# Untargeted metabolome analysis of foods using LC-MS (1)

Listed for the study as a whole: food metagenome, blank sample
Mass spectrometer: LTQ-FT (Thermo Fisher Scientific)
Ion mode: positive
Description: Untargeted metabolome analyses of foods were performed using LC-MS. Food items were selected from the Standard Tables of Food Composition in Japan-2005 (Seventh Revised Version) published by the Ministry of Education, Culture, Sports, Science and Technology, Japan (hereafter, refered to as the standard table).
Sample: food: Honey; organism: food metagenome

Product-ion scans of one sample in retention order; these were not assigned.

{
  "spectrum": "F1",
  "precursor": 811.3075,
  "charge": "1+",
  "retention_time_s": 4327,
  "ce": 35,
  "mz": [747.440,649.499,486.459,781.175,524.831],
  "intensity": [100.00,65.09,39.58,29.17,26.54]
}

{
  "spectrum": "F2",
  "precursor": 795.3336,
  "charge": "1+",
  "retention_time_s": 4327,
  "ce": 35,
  "mz": [409.225,777.462],
  "intensity": [100.00,10.58]
}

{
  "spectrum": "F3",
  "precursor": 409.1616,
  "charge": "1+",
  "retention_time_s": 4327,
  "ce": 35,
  "mz": [289.095,379.355,391.200,390.392,349.024,244.942,399.702,372.176,392.411,357.848,380.208],
  "intensity": [100.00,20.21,12.20,12.11,10.10,8.74,8.47,5.37,4.64,4.31,3.07]
}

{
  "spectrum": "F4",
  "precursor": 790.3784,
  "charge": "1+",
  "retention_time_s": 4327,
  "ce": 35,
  "mz": [695.810,756.415,612.134],
  "intensity": [100.00,89.60,69.97]
}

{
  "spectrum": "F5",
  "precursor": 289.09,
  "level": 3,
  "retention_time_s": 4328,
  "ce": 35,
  "mz": [187.163],
  "intensity": [100.00]
}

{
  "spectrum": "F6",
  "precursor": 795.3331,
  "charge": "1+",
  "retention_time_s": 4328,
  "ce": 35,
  "mz": [409.322,767.457,735.358],
  "intensity": [100.00,9.17,3.44]
}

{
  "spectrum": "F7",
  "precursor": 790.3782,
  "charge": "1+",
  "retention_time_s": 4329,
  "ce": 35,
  "mz": [664.304,774.081,703.776,267.241,345.423,754.026,410.413,406.125,388.470,426.143,405.368,706.688,756.425,699.217,593.842,545.443],
  "intensity": [100.00,89.65,89.01,86.43,74.66,63.38,60.89,54.98,41.28,40.41,37.35,36.74,31.47,22.97,15.15,15.14]
}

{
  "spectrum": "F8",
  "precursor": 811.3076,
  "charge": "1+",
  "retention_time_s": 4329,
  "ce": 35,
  "mz": [426.208,776.053],
  "intensity": [100.00,94.19]
}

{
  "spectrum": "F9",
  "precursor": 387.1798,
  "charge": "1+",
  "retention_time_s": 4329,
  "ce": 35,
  "mz": [281.045,282.195,263.015,265.197,369.875,264.026,234.097,144.937,126.976,266.123,245.181,233.008,119.009,173.098,136.984,127.994,310.205,224.099,119.846,247.190,371.169,246.061,268.314,283.036,137.915,223.262,204.018],
  "intensity": [100.00,77.29,64.84,45.90,44.87,42.85,42.72,42.50,30.32,26.98,25.05,24.67,18.27,12.47,9.67,8.36,7.98,7.42,7.26,6.65,6.53,4.25,4.09,4.08,3.96,3.95,3.40]
}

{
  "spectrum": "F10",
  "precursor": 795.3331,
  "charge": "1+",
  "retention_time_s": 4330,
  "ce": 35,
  "mz": [409.282,410.290,594.633,615.782,716.398,764.911,528.044,706.386,524.048,719.363,431.470,450.321,488.393,581.191,738.795,551.574,388.219,471.806,734.927],
  "intensity": [100.00,88.33,11.00,10.83,10.70,10.10,9.22,7.94,6.26,6.09,5.07,4.95,3.91,3.66,3.65,3.44,3.30,3.12,3.09]
}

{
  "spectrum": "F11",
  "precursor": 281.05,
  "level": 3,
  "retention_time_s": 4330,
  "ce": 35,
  "mz": [263.137,220.878,126.770,108.855],
  "intensity": [100.00,16.96,13.94,8.11]
}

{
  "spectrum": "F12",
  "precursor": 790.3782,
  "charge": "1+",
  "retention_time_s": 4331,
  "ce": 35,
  "mz": [774.158,774.820,748.167,705.947,646.301],
  "intensity": [100.00,32.62,29.76,10.62,5.55]
}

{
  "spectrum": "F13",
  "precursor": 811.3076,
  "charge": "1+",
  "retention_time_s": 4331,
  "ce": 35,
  "mz": [715.568,681.377,272.936,684.422,679.030],
  "intensity": [100.00,58.64,25.85,20.07,12.45]
}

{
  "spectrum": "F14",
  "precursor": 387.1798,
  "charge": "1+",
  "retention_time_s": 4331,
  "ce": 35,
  "mz": [282.107,264.009,281.046,262.920,370.205,126.946,265.157,234.008,119.047,144.851,232.925,265.918,284.212,369.355,185.980,203.161,129.055,245.006,346.105,137.076,119.979,146.040,127.882,273.037],
  "intensity": [100.00,74.95,74.71,60.45,43.55,30.81,22.44,21.52,21.09,18.42,15.78,15.58,10.03,8.86,8.40,7.92,7.58,6.06,5.08,4.97,4.89,4.50,3.59,3.09]
}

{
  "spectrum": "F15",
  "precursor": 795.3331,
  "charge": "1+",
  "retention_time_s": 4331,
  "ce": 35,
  "mz": [409.177,410.523,252.348],
  "intensity": [100.00,24.96,16.35]
}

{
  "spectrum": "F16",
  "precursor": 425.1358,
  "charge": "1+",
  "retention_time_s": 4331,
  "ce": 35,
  "mz": [407.254,379.017,365.270,361.766,406.239,331.154,387.059,335.080,297.868,381.674,165.076,124.981,304.265,339.238,337.973,397.290],
  "intensity": [100.00,40.87,36.52,35.57,22.97,15.55,14.03,12.63,11.76,8.84,7.57,6.80,6.74,6.73,6.16,4.84]
}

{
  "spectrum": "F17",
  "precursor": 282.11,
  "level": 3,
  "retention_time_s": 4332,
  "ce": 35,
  "mz": [264.220,119.956,97.000,119.176,144.649,98.182,138.057,137.010,215.846,246.034],
  "intensity": [100.00,28.59,16.50,15.82,15.75,15.11,14.23,12.09,8.58,8.13]
}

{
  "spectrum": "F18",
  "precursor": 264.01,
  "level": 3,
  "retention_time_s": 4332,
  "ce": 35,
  "mz": [120.116,245.884,233.838],
  "intensity": [100.00,88.67,77.64]
}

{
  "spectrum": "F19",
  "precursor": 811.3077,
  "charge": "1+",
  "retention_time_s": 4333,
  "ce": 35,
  "mz": [794.166,627.858,747.735,793.192,516.931,582.313,792.377,649.520,749.200,662.420],
  "intensity": [100.00,93.60,67.43,50.29,49.76,47.36,35.52,33.89,21.98,11.66]
}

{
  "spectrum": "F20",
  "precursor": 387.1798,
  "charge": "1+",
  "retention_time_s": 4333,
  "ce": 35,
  "mz": [281.038,282.138,263.048,264.113,126.933,370.316,266.284,232.921,233.937,144.887,245.050,119.043,203.082,136.899,369.232,223.054,127.956,347.889,116.845],
  "intensity": [100.00,75.49,59.18,49.85,48.00,30.47,25.12,20.17,12.38,12.26,11.07,10.42,10.14,8.02,6.03,4.79,4.35,4.14,3.80]
}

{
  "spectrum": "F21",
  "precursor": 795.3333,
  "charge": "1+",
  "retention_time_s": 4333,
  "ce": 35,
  "mz": [410.445,409.382,730.193,511.388,537.228,245.878],
  "intensity": [100.00,91.21,50.93,23.78,20.59,5.44]
}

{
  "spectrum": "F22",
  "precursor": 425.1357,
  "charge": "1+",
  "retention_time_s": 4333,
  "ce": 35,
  "mz": [378.896,234.847,355.240,393.759,240.128],
  "intensity": [100.00,73.68,67.82,41.75,39.77]
}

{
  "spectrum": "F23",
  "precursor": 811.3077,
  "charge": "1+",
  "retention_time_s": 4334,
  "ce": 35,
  "mz": [408.074,633.189,796.101,794.545,443.750,477.215,352.165,795.302,431.405,777.594,651.868,427.110],
  "intensity": [100.00,51.81,32.52,30.44,27.08,25.61,22.64,21.86,21.18,18.08,17.81,15.93]
}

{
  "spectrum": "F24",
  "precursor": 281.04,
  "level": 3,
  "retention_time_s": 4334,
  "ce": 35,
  "mz": [119.102,263.002,214.538,96.680,220.776,126.888],
  "intensity": [100.00,84.33,44.92,31.20,19.49,5.70]
}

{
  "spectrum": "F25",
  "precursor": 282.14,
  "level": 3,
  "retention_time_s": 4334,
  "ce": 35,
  "mz": [264.179,119.977,118.880,221.955,145.189,128.031,233.809,96.704,246.233,138.086,126.920,215.565],
  "intensity": [100.00,34.91,31.84,18.87,16.59,16.32,10.30,8.12,7.56,7.21,6.18,3.52]
}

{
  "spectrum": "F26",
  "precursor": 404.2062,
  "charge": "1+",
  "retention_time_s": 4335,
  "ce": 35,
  "mz": [387.107],
  "intensity": [100.00]
}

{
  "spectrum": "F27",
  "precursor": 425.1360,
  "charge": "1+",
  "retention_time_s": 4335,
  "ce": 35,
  "mz": [245.227,263.087,280.939,391.454,307.098,334.931,384.770],
  "intensity": [100.00,94.63,92.19,63.18,33.28,27.29,23.32]
}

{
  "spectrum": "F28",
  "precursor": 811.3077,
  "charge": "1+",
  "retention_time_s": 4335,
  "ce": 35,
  "mz": [330.238,427.085,633.342],
  "intensity": [100.00,29.37,24.30]
}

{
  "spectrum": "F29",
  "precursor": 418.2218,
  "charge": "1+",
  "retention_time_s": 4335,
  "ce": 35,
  "mz": [388.166,387.339,282.113,370.243,369.364],
  "intensity": [100.00,29.22,5.73,4.81,3.06]
}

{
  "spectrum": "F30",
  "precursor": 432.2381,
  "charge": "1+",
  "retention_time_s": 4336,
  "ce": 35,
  "mz": [387.108,281.060,369.255,263.011,267.101],
  "intensity": [100.00,10.68,8.13,3.91,3.75]
}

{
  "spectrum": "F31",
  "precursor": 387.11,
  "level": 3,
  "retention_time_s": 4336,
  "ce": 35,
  "mz": [281.091,263.097,264.915,144.863,119.061,214.756,126.937,221.173],
  "intensity": [100.00,45.14,26.17,20.89,19.75,10.00,5.64,3.29]
}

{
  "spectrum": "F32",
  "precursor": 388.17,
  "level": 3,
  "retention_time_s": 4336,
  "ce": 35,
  "mz": [264.029,282.090,281.227,266.136,126.876,118.973,265.214,224.046,370.134,263.184,246.315,146.134,222.358,223.264,144.908,204.487],
  "intensity": [100.00,91.55,87.35,44.82,34.74,30.69,27.95,24.71,17.97,17.10,12.59,11.62,11.13,9.83,9.75,9.56]
}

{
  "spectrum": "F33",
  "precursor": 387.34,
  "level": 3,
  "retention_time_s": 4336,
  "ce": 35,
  "mz": [265.026,137.043],
  "intensity": [100.00,29.91]
}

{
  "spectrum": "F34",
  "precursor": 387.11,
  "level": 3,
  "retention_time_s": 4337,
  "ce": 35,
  "mz": [281.281,280.659,265.151,262.961,144.697,126.879,245.122,184.624,119.206,214.623],
  "intensity": [100.00,60.30,53.52,48.73,41.48,32.50,14.70,11.04,8.37,5.22]
}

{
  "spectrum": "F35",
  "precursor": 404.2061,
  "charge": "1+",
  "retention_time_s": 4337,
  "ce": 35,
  "mz": [387.125],
  "intensity": [100.00]
}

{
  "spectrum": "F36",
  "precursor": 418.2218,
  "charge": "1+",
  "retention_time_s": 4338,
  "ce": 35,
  "mz": [387.120,369.175,280.994],
  "intensity": [100.00,6.34,5.58]
}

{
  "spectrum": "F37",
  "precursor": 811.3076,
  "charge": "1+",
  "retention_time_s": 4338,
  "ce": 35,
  "mz": [799.384,593.398,795.333,535.460,753.334,410.476,356.995,740.645,758.749,473.105,425.397],
  "intensity": [100.00,85.30,77.39,62.16,48.00,25.95,16.20,15.19,13.18,12.08,8.88]
}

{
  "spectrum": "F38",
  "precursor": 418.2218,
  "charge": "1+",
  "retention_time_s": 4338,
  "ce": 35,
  "mz": [388.110,370.211,267.830,263.160,282.077],
  "intensity": [100.00,9.05,5.61,4.90,3.04]
}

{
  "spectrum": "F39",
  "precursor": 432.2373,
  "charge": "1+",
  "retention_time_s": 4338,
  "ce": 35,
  "mz": [387.124,281.170,369.235,267.193,263.009],
  "intensity": [100.00,11.72,6.65,6.63,3.41]
}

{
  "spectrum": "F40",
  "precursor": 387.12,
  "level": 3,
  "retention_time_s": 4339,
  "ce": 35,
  "mz": [281.074,262.946,265.142,126.826,118.942,233.037,144.884,136.893,202.859,173.129,245.157,157.347,369.028,223.191],
  "intensity": [100.00,66.75,46.02,29.98,27.39,26.56,18.70,12.08,6.98,5.16,4.71,4.52,3.65,3.08]
}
